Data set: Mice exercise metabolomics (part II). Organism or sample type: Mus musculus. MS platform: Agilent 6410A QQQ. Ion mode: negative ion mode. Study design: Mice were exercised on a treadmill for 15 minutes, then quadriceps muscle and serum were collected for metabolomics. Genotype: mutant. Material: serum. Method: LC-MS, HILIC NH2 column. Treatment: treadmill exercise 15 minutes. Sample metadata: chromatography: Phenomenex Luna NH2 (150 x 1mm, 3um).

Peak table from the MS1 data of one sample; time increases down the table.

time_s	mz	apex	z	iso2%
120	694.639	1.8e3	-	-
120	648.627	1.7e3	-	-
120	329.247	1.7e3	-	-
120	446.197	1.5e3	-	-
120	644.502	1.5e3	-	-
120	620.595	1.4e3	1	-
120	644.595	1.3e3	1	-
120	810.679	1.3e3	1	-
120	665.537	1.3e3	-	-
120	750.514	1.1e3	-	-
120	658.557	1.1e3	-	-
120	713.546	1.0e3	-	-
120	715.562	9.8e2	-	-
120	753.471	9.1e2	-	-
120	419.258	8.5e2	-	-
121	415.304	3.0e3	-	-
121	242.177	3.0e3	-	-
121	826.670	2.6e3	1	-
121	223.030	2.5e3	-	-
121	673.490	2.4e3	1	-
121	751.460	2.4e3	-	-
121	536.507	2.3e3	1	-
121	694.632	1.8e3	1	-
121	858.585	1.5e3	-	-
121	711.540	1.3e3	-	-
121	692.621	1.2e3	-	-
121	732.527	1.2e3	-	-
121	751.542	1.1e3	-	-
121	416.300	1.1e3	-	-
121	674.492	1.1e3	-	-
121	368.316	1.1e3	-	-
121	366.328	1.0e3	-	-
121	640.530	9.6e2	-	-
121	618.524	8.7e2	-	-
121	641.530	8.3e2	-	-
121	578.555	8.2e2	-	-
121	716.538	7.9e2	-	-
121	588.493	7.9e2	-	-
122	834.574	3.6e3	1	-
122	352.323	2.5e3	-	-
122	313.083	2.4e3	-	-
122	473.220	2.0e3	1	-
122	308.296	1.9e3	-	-
122	297.048	9.9e2	-	-
122	409.241	8.7e2	-	-
122	663.516	8.2e2	-	-
123	898.492	1.3e3	-	-
123	428.339	1.2e3	-	-
123	580.334	1.0e3	-	-
123	634.616	8.0e2	-	-
124	657.556	1.1e3	-	-
124	112.053	9.5e2	-	-
124	578.320	9.1e2	-	-
124	740.502	8.6e2	-	-
126	824.554	1.5e3	-	-
126	603.319	9.0e2	-	-
127	284.267	1.6e3	-	-
127	163.062	1.1e3	-	-
127	287.162	1.1e3	-	-
129	115.042	8.1e2	-	-
132	141.017	1.1e3	-	-
132	241.217	8.2e2	-	-
133	123.013	1.4e3	-	-
134	845.571	1.5e3	-	-
134	388.818	8.6e2	-	-
134	341.195	8.0e2	-	-
135	227.201	1.5e3	-	-
136	208.072	9.5e2	-	-
136	404.291	9.4e2	-	-
136	655.530	9.3e2	-	-
136	185.154	7.7e2	-	-
137	437.275	1.0e3	-	-
138	386.817	1.1e3	-	-
138	652.528	8.1e2	-	-
139	354.852	9.1e2	-	-
139	261.054	8.7e2	-	-
139	214.179	8.0e2	-	-
140	249.035	1.1e3	-	-
140	144.064	1.0e3	-	-
141	814.524	1.1e3	1	-
141	572.482	1.0e3	-	-
141	241.080	8.8e2	-	-
142	421.144	1.2e3	-	-
142	727.993	7.8e2	-	-
143	229.050	1.8e3	-	-
143	211.133	1.5e3	-	-
143	122.043	1.4e3	-	-
143	134.895	1.3e3	-	-
143	871.572	8.0e2	-	-
144	129.092	1.6e3	-	-
144	249.038	1.1e3	-	-
144	277.119	9.3e2	-	-
145	277.060	1.7e3	-	-
145	388.821	1.5e3	-	-
145	199.169	1.1e3	-	-
145	968.002	9.4e2	-	-
145	983.996	8.9e2	-	-
145	261.060	7.7e2	-	-
146	143.107	2.9e3	-	-
146	115.077	2.2e3	-	-
146	124.007	9.8e2	-	-
147	482.327	2.8e3	1	-
147	236.181	1.7e3	-	-
147	1033.989	1.1e3	-	-
147	386.824	9.0e2	-	-
148	982.993	3.2e3	-	-
148	487.379	2.4e3	-	-
148	855.977	1.7e3	-	-
148	1031.977	9.1e2	-	-
149	824.556	2.7e3	1	-
149	629.490	1.4e3	1	-
149	655.511	1.1e3	-	-
149	627.506	1.0e3	-	-
150	552.320	3.4e3	-	-
150	854.576	2.3e3	-	-
150	827.673	2.1e3	-	-
150	278.176	2.1e3	-	-
150	233.154	2.0e3	-	-
150	828.565	1.9e3	-	-
150	605.324	1.7e3	-	-
150	799.642	1.6e3	-	-
150	881.584	1.4e3	-	-
150	718.539	1.1e3	-	-
150	898.510	8.0e2	-	-
150	585.355	7.7e2	-	-
151	878.592	2.8e3	1	-
151	737.535	2.5e3	-	-
151	873.695	2.3e3	-	-
151	832.600	2.1e3	1	-
151	528.295	1.8e3	-	-
151	830.586	1.7e3	-	-
151	584.362	1.7e3	-	-
151	895.606	1.6e3	-	-
151	876.582	1.5e3	-	-
151	673.484	8.1e2	-	-
152	241.082	1.4e3	-	-
152	860.638	8.5e2	-	-
153	332.060	7.9e2	-	-
154	808.501	3.4e3	1	-
154	329.246	1.3e3	1	-
154	799.547	1.2e3	-	-
155	732.499	2.6e3	1	-
155	134.049	1.4e3	-	-
155	756.562	9.0e2	-	-
156	737.511	3.0e3	-	-
156	712.502	2.2e3	-	-
156	767.783	1.3e3	-	-
156	845.598	1.0e3	-	-
156	356.101	9.5e2	-	-
156	303.232	9.3e2	-	-
157	688.494	2.4e3	1	-
157	690.507	1.4e3	1	-
157	672.497	1.3e3	1	-
157	674.509	1.2e3	1	-
158	172.957	1.9e3	-	-
159	703.546	1.1e3	1	-
160	844.585	2.0e3	-	-
160	653.526	7.7e2	-	-
161	227.070	1.1e3	-	-
161	558.331	7.7e2	-	-
162	602.310	1.6e3	1	54
163	229.048	2.1e3	-	-
164	843.550	2.2e3	-	-
164	231.045	1.2e3	-	-
164	263.113	1.0e3	-	-
165	285.102	3.4e3	-	-
165	263.048	1.7e3	-	-
165	261.057	1.5e3	-	-
165	794.950	1.1e3	-	-
166	172.958	3.0e3	-	-
166	744.953	1.0e3	-	-
167	171.139	2.1e3	-	-
168	737.589	3.5e3	1	-
168	208.072	1.7e3	-	-
168	176.045	1.4e3	-	-
168	669.457	9.0e2	-	-
168	209.073	8.9e2	-	-
169	867.533	3.6e3	-	-
169	751.556	2.0e3	-	-
169	227.202	1.7e3	-	-
169	709.560	1.0e3	-	-
169	281.250	9.7e2	-	-
169	803.586	8.9e2	-	-
170	843.539	3.0e3	-	-
170	779.598	1.9e3	1	-
170	263.116	1.6e3	-	-
170	287.161	1.5e3	-	-
170	241.218	1.3e3	-	-
170	815.568	1.0e3	-	-
170	675.487	8.7e2	-	-
170	870.554	8.4e2	1	-
170	532.307	8.3e2	-	-
170	271.085	8.1e2	-	-
171	489.279	3.4e3	1	-
171	235.183	2.4e3	-	-
171	844.555	1.8e3	1	39
171	861.582	1.6e3	-	-
171	837.537	1.2e3	-	-
171	699.502	1.2e3	-	-
171	863.587	1.0e3	-	-
